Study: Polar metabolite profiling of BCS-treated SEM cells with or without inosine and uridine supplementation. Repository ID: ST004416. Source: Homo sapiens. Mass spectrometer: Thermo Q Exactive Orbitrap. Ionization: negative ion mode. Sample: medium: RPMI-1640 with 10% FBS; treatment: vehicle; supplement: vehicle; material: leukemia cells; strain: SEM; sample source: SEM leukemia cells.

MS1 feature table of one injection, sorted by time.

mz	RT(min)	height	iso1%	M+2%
318.047	11.74	9.5e4	-	-
362.053	11.74	6.7e4	-	-
456.993	11.74	5.3e4	-	-
337.041	11.76	1.4e6	14	-
319.048	11.76	1.4e5	-	-
169.009	11.76	1.3e5	-	-
346.972	11.76	7.2e4	-	-
145.052	11.76	6.5e4	-	-
197.911	11.78	2.8e5	-	-
197.968	11.78	2.2e5	-	-
559.096	11.78	1.9e5	-	-
484.025	11.78	1.3e5	-	-
286.919	11.78	1.3e5	-	-
98.967	11.78	1.2e5	-	-
461.903	11.78	1.0e5	-	-
182.994	11.78	1.0e5	-	-
219.052	11.80	1.2e5	-	-
129.057	11.80	7.7e4	-	-
128.037	11.82	1.1e6	-	-
197.915	11.82	5.9e5	-	-
73.029	11.82	2.2e5	-	-
157.015	11.82	1.8e5	-	-
402.011	11.82	1.5e5	-	-
152.998	11.82	1.3e5	-	-
163.075	11.82	9.8e4	-	-
161.037	11.82	8.2e4	-	-
481.977	11.83	1.2e6	-	-
197.969	11.83	6.2e5	-	-
304.079	11.83	3.0e5	-	-
200.994	11.83	3.0e5	-	-
503.946	11.83	2.4e5	-	-
84.009	11.83	1.2e5	-	-
251.470	11.85	4.0e5	-	-
83.014	11.85	3.9e5	-	-
291.036	11.85	2.3e5	-	-
385.062	11.85	1.5e5	-	-
201.982	11.85	1.3e5	-	-
441.069	11.85	1.2e5	-	-
156.031	11.85	1.0e5	-	-
154.986	11.87	3.3e5	-	-
297.912	11.87	2.8e5	-	-
71.014	11.87	2.0e5	-	-
247.046	11.87	1.5e5	-	-
123.992	11.87	1.4e5	-	-
196.662	11.87	1.3e5	-	-
123.996	11.87	1.2e5	-	-
431.046	11.87	1.1e5	-	-
139.024	11.87	9.8e4	-	-
85.029	11.89	1.4e6	-	-
458.902	11.89	1.4e6	20	51
136.995	11.89	9.5e5	-	-
139.995	11.89	3.5e5	-	-
267.072	11.89	3.1e5	-	-
154.995	11.89	3.0e5	-	-
349.041	11.89	2.9e5	-	-
345.027	11.89	2.5e5	-	-
373.022	11.89	2.4e5	-	-
357.027	11.89	2.3e5	-	-
96.004	11.89	1.7e5	-	-
420.047	11.89	1.6e5	-	-
131.036	11.89	1.6e5	-	-
141.021	11.89	1.3e5	-	-
137.037	11.89	1.2e5	-	-
164.019	11.89	1.2e5	-	-
78.959	11.89	1.1e5	-	-
319.031	11.91	1.1e6	16	-
168.985	11.91	7.7e5	-	-
135.987	11.91	7.2e5	-	-
87.009	11.91	6.6e5	-	-
421.043	11.91	5.3e5	-	-
98.490	11.91	4.1e5	-	-
125.008	11.91	4.0e5	-	-
215.978	11.91	2.5e5	-	-
259.961	11.91	1.5e5	-	-
126.987	11.91	1.3e5	-	-
482.978	11.91	1.2e5	-	-
326.188	11.91	1.0e5	-	-
75.023	11.91	9.9e4	-	-
127.005	11.93	9.7e5	-	-
339.057	11.93	8.6e5	19	-
138.021	11.93	8.0e5	-	-
138.987	11.93	6.6e5	-	-
167.990	11.93	5.3e5	-	-
153.947	11.93	2.7e5	-	-
288.036	11.93	1.8e5	-	-
248.974	11.93	1.3e5	-	-
82.996	11.93	9.7e4	-	-
477.068	11.93	9.6e4	-	-
198.063	11.95	1.2e6	-	-
197.914	11.95	1.0e6	-	-
107.992	11.95	5.3e5	-	-
214.986	11.95	2.7e5	-	-
154.049	11.95	2.2e5	-	-
568.982	11.95	1.3e5	-	-
257.031	11.95	1.2e5	-	-
80.965	11.97	7.3e5	-	-
418.962	11.97	4.1e5	-	-
440.944	11.97	1.1e5	-	-
81.046	11.97	1.0e5	-	-
198.014	11.99	4.1e5	-	-
